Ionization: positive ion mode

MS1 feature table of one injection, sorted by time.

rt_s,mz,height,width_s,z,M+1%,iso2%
880,367.179,7.2e0,4,-,-,-
880,110.521,6.1e0,6,-,-,-
880,460.754,4.1e0,4,-,-,-
880,245.886,2.7e1,6,-,-,-
880,654.320,2.6e1,3,-,-,-
880,144.982,1.9e1,5,-,-,-
880,578.554,1.2e1,2,-,-,-
880,290.613,1.0e1,7,-,-,-
880,137.965,8.2e0,6,-,-,-
880,246.875,7.1e0,3,-,-,-
881,290.605,1.1e1,6,-,-,-
881,576.554,9.1e0,5,-,-,-
881,312.271,8.4e0,4,-,-,-
881,100.955,7.1e0,4,-,-,-
881,563.524,6.1e0,3,-,-,-
881,606.576,1.1e1,9,-,-,-
881,302.894,4.1e0,5,-,-,-
882,256.917,1.3e1,4,-,-,-
882,182.183,1.2e1,4,-,-,-
882,505.259,3.3e1,3,-,-,-
882,583.588,4.6e0,4,-,-,-
883,101.504,1.7e1,7,-,-,-
883,641.105,8.1e0,3,-,-,-
883,537.508,7.1e0,3,-,-,-
883,270.100,2.8e1,12,-,-,-
883,467.272,2.4e1,8,-,-,-
883,165.992,1.8e1,4,-,-,-
883,639.147,1.4e1,4,-,-,-
883,247.880,1.4e1,4,-,-,-
883,547.499,7.1e0,3,-,-,-
883,512.452,5.1e0,4,-,-,-
883,565.557,5.1e0,4,-,-,-
884,476.423,6.1e0,4,-,-,-
884,314.280,2.4e1,6,-,-,-
884,543.210,1.9e1,3,-,-,-
884,562.536,1.4e1,5,-,-,-
884,548.515,1.4e1,6,-,-,-
884,656.603,5.1e0,6,-,-,-
885,145.959,2.9e1,14,-,-,-
885,256.921,1.6e1,7,-,-,-
